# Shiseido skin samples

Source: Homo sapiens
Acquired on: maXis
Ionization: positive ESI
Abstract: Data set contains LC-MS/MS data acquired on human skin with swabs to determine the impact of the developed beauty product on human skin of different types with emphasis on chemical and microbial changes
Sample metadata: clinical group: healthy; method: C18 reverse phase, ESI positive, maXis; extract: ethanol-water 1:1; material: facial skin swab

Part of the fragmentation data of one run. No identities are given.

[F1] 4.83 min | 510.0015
117.0903 (20), 138.1304 (7), 191.1323 (7), 196.0977 (8), 227.1803 (7), 247.9613 (9), 249.9146 (8), 250.9204 (10), 321.9304 (18), 379.8918 (8), 387.7916 (7), 404.4823 (12), 420.9138 (7), 430.4914 (8), 435.2625 (10), 442.6599 (7), 451.0029 (7), 451.4859 (14), 452.0071 (8), 453.1155 (8), 453.9415 (10), 480.4803 (7), 490.1431 (8), 492.8107 (7), 498.4985 (37), 498.6526 (12), 498.9853 (11), 499.1296 (7), 506.8054 (72), 507.3060 (20), 507.3834 (7), 507.4951 (100), 507.8095 (20), 508.0033 (29), 508.2971 (17), 509.9995 (9)

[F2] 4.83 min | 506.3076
101.0642 (2), 103.0762 (8), 117.0913 (3), 133.0849 (3), 147.1014 (4), 148.1030 (3), 161.1194 (2), 162.1231 (3), 187.1187 (2), 191.1290 (3), 192.1309 (2), 194.1208 (2), 279.1572 (2), 285.1701 (3), 371.9283 (2), 403.2270 (2), 409.8685 (2), 416.8847 (2), 458.8264 (2), 477.9521 (2), 488.7980 (2), 498.4953 (6), 503.3000 (15), 503.8216 (8), 504.2990 (4), 504.3189 (5), 504.8025 (3), 506.3061 (100)

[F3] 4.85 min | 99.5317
79.0184 (100), 97.0055 (47)

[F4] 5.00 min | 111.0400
82.0214 (19), 88.0227 (100), 89.0232 (21), 97.0278 (61)

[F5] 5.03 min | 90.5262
79.0169 (100), 79.8935 (14), 88.0249 (89)

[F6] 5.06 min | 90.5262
79.0212 (74), 87.0709 (27), 88.0237 (100), 88.0654 (30)

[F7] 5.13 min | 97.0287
78.9958 (100)

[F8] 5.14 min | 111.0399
79.0206 (17), 87.0036 (12), 88.0233 (100), 91.0050 (2), 91.0246 (10), 96.0104 (17), 97.0305 (13), 100.0344 (15)

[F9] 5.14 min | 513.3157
87.0410 (5), 89.0610 (4), 103.0747 (8), 103.0938 (5), 117.0916 (7), 147.1017 (4), 161.1288 (4), 177.1146 (4), 217.0736 (4), 227.1066 (4), 232.0605 (3), 257.0354 (4), 273.1061 (3), 291.1283 (5), 371.2355 (4), 399.2552 (4), 399.8684 (3), 414.7125 (4), 424.9192 (3), 428.8424 (3), 442.3417 (4), 445.8017 (4), 451.9884 (4), 477.2541 (5), 486.2611 (4), 486.7457 (4), 494.4161 (4), 496.0490 (5), 498.4994 (7), 500.1170 (4), 500.4925 (3), 507.5003 (5), 508.5152 (6), 510.2719 (4), 511.3065 (9), 513.3136 (100)

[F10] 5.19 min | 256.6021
91.0539 (17), 99.0435 (5), 107.0887 (8), 124.9894 (5), 128.9890 (6), 135.0836 (28), 147.0370 (8), 149.1349 (7), 154.0558 (11), 154.9966 (7), 156.0457 (12), 158.9945 (7), 160.0460 (8), 163.0555 (9), 169.0498 (17), 178.0566 (9), 179.0227 (7), 180.9979 (5), 195.0080 (9), 198.1016 (6), 203.0197 (5), 209.0422 (10), 214.0750 (11), 221.0313 (9), 221.9176 (9), 228.0952 (15), 229.0516 (9), 233.0427 (7), 236.0878 (64), 237.0978 (14), 245.0936 (52), 246.0954 (12), 246.1187 (11), 251.0652 (10), 254.0984 (100), 254.9542 (5)

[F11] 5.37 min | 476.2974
89.0589 (4), 103.0741 (12), 103.0906 (5), 117.0914 (10), 136.0811 (5), 147.0998 (5), 189.0434 (5), 189.0975 (5), 191.0576 (4), 221.1416 (4), 226.9230 (4), 235.0895 (4), 253.1480 (5), 263.0879 (4), 273.0969 (4), 289.1841 (4), 292.8849 (4), 358.8751 (5), 388.1775 (4), 405.2442 (6), 408.2378 (4), 446.8549 (4), 454.2522 (4), 461.2869 (4), 464.4950 (4), 473.3002 (15), 473.7878 (6), 474.2627 (4), 474.3059 (4), 476.2966 (100)

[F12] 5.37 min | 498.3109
87.0441 (3), 103.0740 (3), 107.0807 (3), 133.0864 (12), 136.0750 (4), 147.1047 (9), 161.1205 (6), 175.1328 (3), 177.1092 (4), 215.0870 (3), 223.1458 (4), 224.9221 (3), 245.1535 (3), 254.1313 (4), 257.1239 (3), 260.1601 (4), 284.1532 (4), 326.1583 (3), 329.8806 (4), 333.2010 (3), 404.4850 (3), 405.8542 (4), 444.8186 (4), 446.2678 (3), 475.2783 (4), 479.8612 (3), 481.9375 (3), 494.9499 (3), 495.2311 (4), 495.2989 (5), 495.7804 (4), 495.8249 (4), 496.2911 (3), 498.3077 (100)

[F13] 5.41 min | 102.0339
79.0178 (14), 84.9590 (39), 85.9900 (5), 88.0235 (100), 88.1023 (4), 91.0242 (32), 97.0287 (59), 100.0337 (39), 100.1312 (5)

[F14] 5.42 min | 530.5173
103.0741 (24), 109.0366 (18), 117.0902 (21), 121.0873 (15), 147.1018 (25), 148.1477 (16), 161.1186 (20), 188.0887 (16), 189.0409 (14), 213.1015 (14), 217.0758 (12), 219.1361 (15), 235.1605 (12), 244.9138 (12), 254.9175 (12), 271.9245 (25), 316.1706 (11), 427.9273 (12), 428.8935 (14), 435.8322 (18), 474.7621 (18), 485.8024 (17), 488.8124 (14), 498.4915 (22), 505.9717 (26), 507.4959 (100), 507.9924 (12), 509.3029 (16), 516.5101 (26), 517.0210 (24), 526.5071 (14)

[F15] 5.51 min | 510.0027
79.0028 (10), 90.0628 (18), 166.0306 (14), 214.1599 (13), 228.9101 (11), 232.1408 (15), 247.9294 (12), 249.9309 (11), 271.9189 (13), 299.9299 (12), 321.9308 (13), 332.8507 (12), 366.8524 (12), 380.8369 (10), 381.2742 (14), 391.8918 (14), 399.0077 (14), 420.8629 (14), 425.0240 (12), 433.3241 (15), 433.9423 (10), 451.5013 (14), 466.4694 (13), 469.9908 (15), 484.9041 (12), 486.1185 (12), 489.4938 (16), 489.8856 (11), 490.2769 (17), 490.8417 (11), 498.4930 (43), 498.5871 (12), 499.0828 (11), 507.4957 (100), 508.0125 (33), 508.0659 (14)

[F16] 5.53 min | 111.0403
87.0036 (44), 87.0789 (8), 88.0252 (100), 91.0270 (48), 97.0292 (87), 98.9698 (35), 109.0296 (73)

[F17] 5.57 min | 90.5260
79.0190 (56), 79.5178 (5), 85.5204 (18), 88.0232 (100), 88.5244 (16)

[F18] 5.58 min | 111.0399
87.0023 (55), 90.0075 (100), 90.0711 (26), 93.0440 (34), 97.0317 (76), 98.9752 (48), 108.9603 (47)

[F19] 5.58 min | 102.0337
79.0174 (43), 84.9595 (100), 88.0240 (39), 90.0176 (10), 91.0261 (18), 97.0277 (38), 98.0258 (19), 100.0336 (18)

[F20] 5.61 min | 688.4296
103.0754 (4), 107.0460 (2), 133.0863 (2), 147.1012 (2), 161.1146 (3), 175.1292 (2), 182.1275 (2), 239.0562 (2), 268.9222 (2), 322.8812 (2), 343.2124 (2), 350.8863 (2), 351.3344 (2), 369.2003 (2), 394.3123 (2), 411.2787 (2), 412.2063 (2), 421.9552 (2), 488.8067 (2), 504.8191 (2), 517.8268 (2), 533.0168 (2), 541.0937 (2), 555.2473 (2), 592.7828 (2), 598.0728 (2), 600.9727 (2), 645.3264 (2), 671.3804 (2), 672.0339 (2), 672.6856 (2), 685.3014 (2), 685.4254 (3), 685.9409 (5), 686.4316 (3), 688.4302 (100)

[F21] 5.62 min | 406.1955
177.9838 (3), 184.9879 (3), 217.0981 (4), 222.9727 (5), 223.1331 (4), 233.9306 (6), 243.8999 (6), 292.1523 (5), 292.3658 (6), 293.9096 (3), 294.2091 (3), 296.8416 (10), 313.2234 (4), 314.8459 (6), 323.8538 (5), 330.2312 (4), 336.1533 (5), 356.7211 (4), 358.8945 (3), 359.1527 (4), 360.8672 (5), 368.8622 (6), 368.9408 (3), 369.1475 (3), 370.8752 (3), 386.8912 (6), 387.8884 (5), 388.1809 (23), 388.9151 (5), 388.9868 (4), 389.1808 (15), 391.1557 (4), 392.9995 (4), 398.8585 (5), 399.1589 (4), 406.1931 (100)

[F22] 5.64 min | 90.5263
79.0186 (43), 88.0000 (30), 88.0244 (100), 88.0910 (14)

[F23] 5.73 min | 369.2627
89.0576 (8), 136.0074 (9), 145.1021 (9), 149.0204 (12), 160.8907 (2), 177.1154 (7), 211.9393 (7), 221.1353 (4), 238.1165 (11), 239.1137 (6), 271.2880 (7), 272.8853 (9), 295.8681 (9), 296.2992 (8), 310.1679 (4), 310.8377 (5), 325.1682 (5), 332.8587 (9), 338.8984 (11), 339.8547 (7), 342.2251 (9), 346.8904 (11), 347.2014 (13), 348.3509 (8), 350.8615 (4), 357.6879 (2), 359.8706 (2), 366.7882 (5), 367.2638 (7), 369.2619 (100)

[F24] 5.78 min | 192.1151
109.1353 (64), 135.0409 (40), 160.0315 (34), 174.9721 (100), 182.9050 (24), 190.1090 (60), 190.1270 (61)

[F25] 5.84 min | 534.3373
117.0898 (9), 133.0853 (13), 160.0884 (8), 161.1254 (9), 166.9256 (8), 177.1181 (6), 213.1810 (14), 228.1723 (8), 239.1449 (8), 255.1181 (6), 262.9164 (9), 277.8658 (8), 295.2372 (9), 307.9012 (9), 315.1773 (7), 318.9163 (7), 345.0969 (7), 362.8519 (8), 366.8694 (13), 368.8681 (6), 370.8710 (7), 373.8900 (6), 392.8186 (8), 417.9721 (7), 429.2790 (6), 470.8178 (11), 484.2976 (7), 499.2570 (6), 506.8235 (8), 509.4899 (8), 518.9498 (8), 523.8774 (10), 524.4507 (10), 531.8575 (6), 532.3279 (11), 534.3339 (100)

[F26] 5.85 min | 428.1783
261.0690 (21), 264.8454 (20), 267.1088 (32), 271.2375 (33), 279.0021 (21), 302.8786 (33), 303.1061 (23), 307.2801 (20), 308.2648 (21), 311.8862 (33), 313.8796 (29), 315.8462 (42), 330.8434 (31), 331.8726 (30), 338.3676 (23), 341.2325 (21), 346.7831 (27), 351.1342 (47), 359.8615 (23), 360.3785 (28), 362.3666 (32), 369.1373 (29), 382.8499 (26), 385.0090 (25), 387.1438 (31), 405.1612 (90), 406.1704 (21), 409.1768 (21), 409.8985 (28), 410.1748 (22), 410.8747 (20), 411.3248 (26), 415.8884 (28), 417.5020 (21), 423.1691 (100), 426.3622 (46)

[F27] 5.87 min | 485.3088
81.0323 (4), 115.0744 (3), 177.1066 (2), 179.0991 (4), 202.1119 (3), 272.9121 (4), 292.9154 (3), 297.8570 (3), 312.8809 (3), 315.8026 (3), 319.1364 (3), 322.8456 (3), 345.1958 (3), 355.9603 (3), 359.1852 (4), 367.8816 (4), 368.8661 (3), 369.8103 (3), 387.3613 (4), 388.7819 (3), 392.8210 (7), 394.7938 (2), 423.1662 (3), 428.8537 (7), 431.4996 (5), 434.9827 (3), 441.5009 (3), 456.8256 (2), 465.0413 (4), 466.8071 (4), 466.8707 (3), 466.9720 (4), 467.2799 (3), 470.1487 (3), 483.3166 (6), 485.3084 (100)

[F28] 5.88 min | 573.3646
189.0874 (7), 213.1636 (9), 219.1241 (7), 226.8887 (10), 251.0887 (8), 260.1619 (12), 267.8654 (7), 271.9233 (7), 292.9083 (20), 293.0721 (8), 293.1404 (7), 301.2271 (9), 311.9062 (9), 315.1365 (8), 350.8622 (13), 377.2192 (9), 378.0319 (14), 383.1837 (9), 389.8490 (9), 399.3660 (8), 402.8220 (10), 418.8361 (12), 425.8088 (8), 436.2690 (7), 466.8079 (8), 469.8285 (9), 514.2780 (9), 519.9527 (8), 522.3245 (8), 526.7651 (10), 546.9424 (8), 557.8149 (8), 570.3344 (8), 570.8790 (8), 571.3739 (13), 573.3607 (100)

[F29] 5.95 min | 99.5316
79.0191 (15), 88.0238 (100), 91.0238 (9), 97.0284 (43), 97.0503 (27)

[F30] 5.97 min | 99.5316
79.0180 (42), 82.0139 (8), 87.0036 (16), 88.0227 (67), 90.9691 (3), 91.0243 (15), 97.0282 (100)
